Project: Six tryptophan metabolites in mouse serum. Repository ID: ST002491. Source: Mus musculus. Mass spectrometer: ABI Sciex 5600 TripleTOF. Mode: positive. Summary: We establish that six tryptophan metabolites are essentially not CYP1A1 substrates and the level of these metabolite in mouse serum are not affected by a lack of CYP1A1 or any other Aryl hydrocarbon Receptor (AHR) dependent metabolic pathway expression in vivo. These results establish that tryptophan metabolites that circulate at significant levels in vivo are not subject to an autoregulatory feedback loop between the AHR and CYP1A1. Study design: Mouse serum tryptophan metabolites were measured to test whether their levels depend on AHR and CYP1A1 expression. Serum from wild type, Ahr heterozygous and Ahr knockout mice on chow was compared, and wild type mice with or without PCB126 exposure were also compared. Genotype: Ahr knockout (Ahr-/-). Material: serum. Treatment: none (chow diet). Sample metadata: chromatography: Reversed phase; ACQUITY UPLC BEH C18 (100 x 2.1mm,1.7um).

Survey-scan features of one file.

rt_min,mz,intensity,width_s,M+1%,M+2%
3.41,136.062,1.1e2,23,-,-
3.41,204.056,5.7e1,23,-,-
3.46,225.074,9.1e2,18,-,-
3.46,185.081,4.0e2,18,-,-
3.46,341.095,1.4e2,13,-,-
3.46,121.064,1.3e2,16,-,-
3.46,149.059,1.1e2,21,-,-
3.50,102.091,1.7e2,16,-,-
3.50,187.071,6.3e1,18,-,-
3.54,155.070,6.6e2,16,-,-
3.54,173.080,2.6e2,16,-,-
3.54,255.059,1.5e2,26,-,-
3.54,205.092,9.2e1,16,-,-
3.54,303.108,5.7e1,23,-,-
3.54,131.967,4.9e1,26,-,-
3.58,279.135,1.1e3,8,-,-
3.58,371.105,1.2e2,16,-,-
3.58,122.097,8.4e1,26,-,-
3.58,98.961,7.0e1,31,-,-
3.63,199.095,2.8e2,10,-,-
3.63,167.070,1.8e2,18,-,-
3.63,299.143,1.3e2,16,-,-
3.63,128.950,1.0e2,49,-,-
3.67,165.054,5.4e2,8,-,-
3.71,157.083,2.8e2,13,-,-
3.71,129.055,2.3e2,21,-,-
3.71,71.929,1.1e2,36,-,-
3.76,613.155,1.8e2,16,-,-
3.80,99.970,6.3e1,21,-,-
3.84,125.985,4.1e2,16,-,-
3.84,413.265,3.3e2,23,-,-
3.84,84.959,1.1e2,36,-,-
3.89,156.966,1.2e2,34,-,-
3.93,136.922,9.7e1,16,-,-
3.93,310.847,9.7e1,26,-,-
3.93,142.961,7.6e1,52,-,-
3.93,56.155,5.4e1,18,-,-
3.97,72.080,1.3e2,10,-,-
4.02,318.166,1.6e2,34,-,-
4.02,164.920,1.5e2,39,-,-
4.02,127.039,1.3e2,16,-,-
4.02,204.122,8.6e1,13,-,-
4.02,100.956,3.7e1,16,-,-
4.06,304.150,5.1e2,13,-,-
4.06,166.084,1.8e2,18,-,-
4.06,185.115,6.3e1,13,-,-
4.06,116.070,6.0e1,26,-,-
4.06,386.149,5.3e1,21,-,-
4.06,145.955,4.9e1,16,-,-
4.06,371.315,4.7e1,18,-,-
4.06,131.117,4.0e1,10,-,-
4.10,182.081,4.6e2,10,-,-
4.10,136.075,4.1e2,10,-,-
4.10,232.152,1.0e2,21,-,-
4.10,308.087,7.8e1,44,-,-
4.10,129.051,4.6e1,13,-,-
4.15,271.116,6.6e2,13,-,-
4.15,213.112,4.0e2,16,-,-
4.15,195.101,1.6e2,16,-,-
4.15,210.925,1.3e2,65,-,-
4.15,231.125,8.2e1,13,-,-
4.19,239.089,6.6e2,13,-,-
4.19,199.096,6.5e2,10,-,-
4.19,163.076,1.9e2,41,-,-
4.19,181.085,1.6e2,16,-,-
4.19,153.052,1.0e2,36,-,-
4.19,122.096,9.2e1,23,-,-
4.19,255.059,8.3e1,21,-,-
4.19,185.079,6.2e1,21,-,-
4.23,98.984,7.7e1,36,-,-
4.23,284.871,6.3e1,21,-,-
4.23,69.010,6.0e1,41,-,-
4.23,202.951,5.8e1,23,-,-
4.28,157.084,3.1e2,16,-,-
4.28,225.072,2.5e2,16,-,-
4.28,310.114,1.2e2,47,-,-
4.28,159.066,1.2e2,13,-,-
4.28,445.144,1.0e2,18,-,-
4.28,62.865,9.5e1,62,-,-
4.28,136.112,9.1e1,10,-,-
4.28,241.103,8.3e1,23,-,-
4.28,121.065,5.1e1,26,-,-
4.28,154.967,4.7e1,26,-,-
4.32,196.085,1.3e3,8,-,-
4.32,194.075,6.1e2,18,-,-
4.32,321.152,4.3e2,16,-,-
4.32,59.049,5.3e1,70,-,-
4.36,190.050,4.7e2,13,-,-
4.36,132.101,1.3e2,21,-,-
4.36,77.343,5.6e1,23,-,-
4.40,245.100,1.2e3,8,-,-
4.40,249.070,4.7e2,18,-,-
4.40,281.113,4.5e2,16,-,-
4.40,335.127,3.1e2,28,29,-
4.40,182.078,2.7e2,16,-,-
4.40,313.142,1.4e2,52,-,-
4.40,114.970,1.3e2,44,-,-
4.40,307.587,6.2e1,21,-,-
4.40,292.105,5.1e1,18,-,-
4.45,155.070,6.1e2,13,-,-
4.45,114.091,5.0e2,10,-,-
4.45,140.068,3.7e2,49,-,-
4.45,253.179,1.4e2,21,-,-
4.45,72.937,9.9e1,124,-,-
4.45,393.297,9.5e1,16,-,-
4.45,136.073,8.7e1,16,-,-
4.45,130.051,6.0e1,23,-,-
4.45,204.124,5.1e1,18,-,-
4.49,141.090,6.5e2,16,-,-
4.49,137.060,6.5e2,13,-,-
4.49,81.070,2.2e2,13,-,-
4.49,223.058,8.8e1,34,-,-
4.49,365.162,8.7e1,28,-,-
4.49,332.096,8.2e1,47,-,-
4.53,173.081,1.3e3,8,-,-
4.53,201.110,4.8e2,8,-,-
4.53,253.980,1.3e2,18,-,-
4.53,265.110,1.2e2,26,-,-
4.53,363.075,8.3e1,21,-,-
4.58,218.970,4.1e2,18,-,-
4.58,291.141,3.0e2,10,-,-
4.58,286.957,1.8e2,13,-,-
4.58,310.978,1.2e2,18,-,-
4.58,436.341,1.0e2,31,-,-
4.58,77.998,5.5e1,44,-,-
4.62,297.135,4.5e2,13,-,-
4.62,166.086,2.2e2,13,-,-
4.62,120.081,1.0e2,26,-,-
4.62,156.967,6.0e1,31,-,-
4.66,211.095,6.3e2,10,-,-
4.66,153.092,3.3e2,21,-,-
4.71,173.081,8.0e2,10,-,-
4.71,338.920,6.3e1,16,-,-
4.75,273.132,5.8e2,13,-,-
4.75,185.080,1.4e2,23,-,-
4.75,820.873,8.4e1,21,-,-
4.79,122.964,4.3e2,127,-,-
4.79,261.128,2.5e2,10,-,-
4.79,285.131,1.9e2,23,-,-
4.79,126.963,1.5e2,36,-,-
4.79,301.078,1.2e2,23,-,-
4.79,251.089,1.1e2,26,-,-
4.79,102.091,6.8e1,73,-,-
4.79,120.967,5.2e1,28,-,-
4.84,197.127,3.5e2,10,-,-
4.84,241.107,1.7e2,10,-,-
4.84,385.613,9.7e1,16,-,-
4.84,55.934,9.6e1,140,-,-
4.84,253.181,5.4e1,23,-,-
4.88,167.069,1.6e2,18,-,-
4.88,309.205,1.5e2,67,-,-
4.88,257.148,1.0e2,28,-,-
4.88,116.070,8.5e1,83,-,-
4.88,154.967,7.5e1,18,-,-
4.88,136.061,5.2e1,21,-,-
4.92,377.145,4.3e2,8,-,-
4.92,125.059,3.9e2,13,-,-
4.92,149.023,1.8e2,16,-,-
4.92,348.049,1.7e2,16,-,-
4.92,161.096,1.5e2,93,-,-
4.92,302.101,8.2e1,13,-,-
4.92,258.887,7.6e1,23,-,-
4.92,610.182,6.7e1,23,-,-
4.92,134.081,6.5e1,44,-,-
4.92,362.918,6.5e1,13,-,-
4.97,175.034,2.0e2,10,-,-
4.97,137.095,1.3e2,36,-,-
4.97,384.312,1.3e2,39,-,-
4.97,119.087,1.2e2,36,-,-
4.97,349.989,1.1e2,21,-,-
4.97,519.140,9.1e1,21,-,-
4.97,226.016,7.9e1,16,-,-
4.97,56.155,5.5e1,21,-,-
4.97,356.279,4.7e1,16,-,-
5.01,253.105,9.0e2,21,-,-
5.01,213.110,4.6e2,16,-,-
5.01,292.991,2.4e2,21,-,-
5.01,177.091,1.9e2,18,-,-
5.01,377.930,1.9e2,28,-,-
5.01,133.051,1.3e2,18,-,-
5.01,263.138,1.2e2,21,-,-
5.01,325.968,9.6e1,10,-,-
5.05,211.094,1.2e3,8,-,-
5.05,68.011,1.0e3,642,-,-
5.05,257.980,9.2e2,16,11,-
5.05,134.060,5.9e2,16,-,-
5.05,574.126,4.6e2,16,-,-
5.05,308.963,4.5e2,18,-,-
5.05,132.044,4.2e2,16,-,-
5.05,232.977,3.7e2,16,-,-
5.05,243.121,2.2e2,13,-,-
5.05,55.010,1.8e2,41,-,-
5.05,214.016,1.7e2,21,-,-
5.05,287.077,1.5e2,26,-,-
5.10,144.102,1.3e3,16,-,-
5.10,125.107,8.8e2,18,-,-
5.10,527.284,1.4e2,10,-,-
5.10,507.116,1.4e2,8,-,-
5.14,257.100,1.3e3,16,-,-
5.14,217.107,1.1e3,10,-,-
5.14,239.089,8.6e2,8,-,-
5.14,335.167,3.8e2,10,-,-
5.14,199.096,2.4e2,21,-,-
5.14,155.070,1.4e2,18,-,-
5.14,205.090,1.0e2,39,-,-
5.14,194.118,9.4e1,54,-,-
5.14,53.844,8.2e1,168,-,-
5.22,332.097,1.3e2,31,-,-
5.22,133.927,1.2e2,36,-,-
5.22,223.152,1.2e2,10,-,-
5.22,371.104,1.1e2,21,-,-
5.22,258.113,9.1e1,16,-,-
5.22,215.018,6.2e1,36,-,-
5.22,158.096,6.0e1,26,-,-
5.27,207.063,4.6e2,16,-,-
5.27,413.262,2.2e2,26,-,-
5.27,232.154,1.7e2,13,-,-
5.27,310.112,8.4e1,54,-,-
5.27,99.969,8.4e1,21,-,-
5.27,156.041,6.6e1,21,-,-
5.31,241.105,9.5e2,8,-,-
5.31,169.085,3.2e2,13,-,-
5.31,123.080,2.4e2,10,-,-
5.31,55.007,1.7e2,117,-,-
5.35,239.089,6.9e2,10,-,-
5.35,171.099,2.5e2,23,-,-
5.40,130.966,6.4e2,246,-,-
5.40,485.273,4.0e2,10,-,-
5.40,313.145,1.5e2,83,-,-
5.40,305.156,1.2e2,18,-,-
5.40,145.929,1.1e2,16,-,-
5.40,148.038,1.1e2,21,-,-
5.40,142.939,8.3e1,36,-,-
5.40,62.866,7.2e1,23,-,-
5.40,267.123,5.4e1,26,-,-
5.44,299.046,8.3e2,13,-,-
5.44,457.265,3.9e2,8,-,-
5.44,182.079,3.9e2,10,-,-
5.44,258.170,3.6e2,10,-,-
5.44,361.236,2.8e2,13,-,-
5.44,167.068,2.6e2,18,-,-
5.44,114.091,1.9e2,10,-,-
5.44,98.961,1.6e2,16,-,-
5.44,101.059,1.6e2,10,-,-
5.44,129.053,1.4e2,18,-,-
5.44,223.095,1.2e2,34,-,-
5.44,177.948,6.7e1,39,-,-
5.44,515.285,5.4e1,18,-,-
5.44,184.986,5.3e1,16,-,-
5.44,359.207,5.1e1,28,-,-
5.48,366.154,3.9e2,8,-,-
5.48,638.353,1.8e2,23,-,-
5.48,190.933,1.6e2,96,-,-
5.48,371.315,7.5e1,16,-,-
5.48,84.994,5.3e1,21,-,-
5.53,241.106,1.1e3,10,-,-
5.53,183.101,4.9e2,10,-,-
5.53,119.086,1.5e2,18,-,-
5.53,255.059,9.7e1,31,-,-
5.53,108.080,5.3e1,36,-,-
5.57,388.220,2.4e2,10,-,-
5.57,68.993,1.9e2,166,-,-
5.57,379.194,1.8e2,10,-,-
5.57,55.010,1.7e2,18,-,-
5.57,507.119,1.2e2,31,-,-
5.61,91.054,3.3e2,10,-,-
5.61,191.069,7.5e1,16,-,-
5.66,287.147,5.4e2,8,-,-
5.66,215.126,3.1e2,16,-,-
5.70,95.085,1.1e3,13,-,-
5.70,204.123,3.8e2,8,-,-
5.70,243.123,2.6e2,36,-,-
5.70,193.084,8.2e1,21,-,-
5.74,596.343,4.3e2,8,-,-
5.74,413.271,3.1e2,13,-,-
5.74,114.092,2.4e2,10,-,-
5.74,82.996,2.3e2,70,-,-
5.74,134.079,2.0e2,10,-,-
5.74,392.289,1.7e2,16,-,-
5.74,249.186,1.7e2,23,-,-
5.74,245.079,1.4e2,16,-,-
5.74,130.051,7.5e1,23,-,-
5.79,312.239,4.7e2,13,-,-
5.79,267.181,4.2e2,10,-,-
5.79,267.118,9.5e1,21,-,-
5.79,84.960,7.0e1,52,-,-
5.79,67.022,4.9e1,21,-,-
5.79,167.917,4.4e1,16,-,-
5.83,302.198,4.7e2,13,-,-
5.83,253.106,5.0e1,23,-,-
5.83,269.137,4.7e1,21,-,-
5.83,59.049,4.1e1,18,-,-
5.87,308.208,6.9e2,13,-,-
5.87,303.143,6.1e2,16,-,-
5.87,307.114,4.1e2,13,-,-
5.87,263.150,3.6e2,13,-,-
5.87,325.125,1.1e2,13,-,-
5.92,386.276,6.4e2,10,-,-
5.92,358.244,6.3e2,10,-,-
5.92,265.105,9.5e1,54,-,-
6.00,227.089,6.5e2,10,-,-
6.00,372.223,2.1e2,13,-,-
6.05,499.291,4.8e2,16,-,-
6.05,386.156,1.9e2,21,-,-
6.05,236.940,1.5e2,52,-,-
6.05,181.087,1.4e2,26,-,-
6.05,156.966,1.2e2,49,-,-
6.09,208.944,2.2e2,44,-,-
6.13,271.116,8.5e2,18,-,-
6.13,195.099,6.0e2,10,-,-
6.13,194.081,3.3e2,13,-,-
6.17,331.173,5.4e2,16,-,-
6.17,257.144,2.1e2,23,-,-
6.17,191.067,1.8e2,13,-,-
6.17,737.427,1.7e2,31,-,-
6.17,115.963,1.1e2,34,-,-
6.17,253.180,1.0e2,28,-,-
6.17,165.090,8.4e1,28,-,-
6.22,283.116,5.5e2,16,-,-
6.22,140.068,5.4e2,80,-,-
6.22,181.083,4.9e2,10,-,-
6.22,707.410,3.8e2,18,-,-
6.22,259.152,2.8e2,21,-,-
6.26,356.265,6.0e2,13,-,-
6.26,311.208,5.1e2,16,-,-
6.26,373.147,3.2e2,26,-,-
6.30,303.134,6.4e2,10,-,-
6.30,434.192,5.5e2,13,-,-
6.30,275.162,3.5e2,8,-,-
6.30,215.127,2.8e2,8,-,-
6.30,393.210,2.7e2,16,-,-
6.30,249.185,2.2e2,47,-,-
6.30,771.791,2.0e2,18,49,-
6.30,323.101,1.9e2,10,-,-
6.30,301.120,1.8e2,10,-,-
6.30,782.784,9.0e1,13,-,-
6.35,347.168,7.5e2,18,-,-
6.35,834.876,4.4e2,13,-,-
6.35,177.054,1.2e2,23,-,-
6.35,249.109,7.7e1,21,-,-
6.39,185.115,2.1e2,18,-,-
6.39,193.083,1.3e2,18,-,-
6.39,171.100,1.3e2,36,-,-
6.39,361.235,9.6e1,36,-,-
6.43,610.359,7.5e2,10,-,-
6.43,162.076,3.2e2,117,-,-
6.43,413.267,3.2e2,57,-,-
6.43,315.145,2.5e2,18,-,-
6.43,81.937,1.3e2,16,-,-
6.43,182.962,9.8e1,28,-,-
6.43,123.080,8.9e1,21,-,-
6.43,169.084,8.4e1,23,-,-
6.48,313.062,8.2e2,13,-,-
6.48,469.076,4.9e2,8,-,-
6.48,125.059,3.7e2,13,-,-
6.48,818.479,3.2e2,21,-,-
6.48,273.041,3.0e2,10,-,-
6.48,232.985,2.8e2,16,-,-
6.52,188.071,1.1e3,10,-,-
6.52,125.095,4.5e2,13,-,-
6.52,183.100,3.4e2,10,-,-
6.52,301.161,1.8e2,13,-,-
6.52,929.547,1.7e2,18,-,-
6.52,221.078,1.1e2,18,-,-
6.52,98.961,9.9e1,78,-,-
6.52,62.866,7.0e1,18,-,-
6.52,349.185,6.7e1,13,-,-
6.56,375.200,3.3e2,13,-,-
6.56,842.376,1.7e2,18,-,-
6.61,197.117,1.3e3,8,-,-
6.61,360.213,3.0e2,21,-,-
6.61,179.106,2.0e2,13,-,-
6.61,167.106,7.2e1,26,-,-
6.65,236.165,6.4e2,13,-,-
6.65,355.233,5.7e2,13,-,-
6.65,400.289,5.2e2,10,-,-
6.65,372.259,5.0e2,13,-,-
6.65,721.423,4.1e2,21,45,-
6.65,317.159,2.8e2,23,-,-
6.65,333.187,2.3e2,13,-,-
6.65,139.075,2.2e2,13,-,-
6.65,454.288,1.8e2,13,-,-
6.65,265.104,1.8e2,47,-,-
6.65,682.864,1.7e2,13,-,-
6.65,511.273,1.3e2,18,-,-
6.65,617.345,1.2e2,18,-,-
6.65,586.362,8.4e1,13,-,-
6.65,229.139,7.7e1,16,-,-
6.69,303.178,8.6e2,16,-,-
6.69,437.237,1.9e2,21,-,-
6.69,672.375,1.6e2,16,-,-
6.74,391.194,6.9e2,13,22,-
6.74,323.099,1.7e2,16,-,-
6.74,184.059,7.0e1,21,-,-
6.78,299.147,7.9e2,10,-,-
6.78,239.089,3.9e2,26,-,-
6.78,241.143,3.8e2,13,-,-
6.78,195.912,1.8e2,47,-,-
6.78,727.401,1.4e2,21,-,-
6.78,663.873,1.4e2,10,-,-
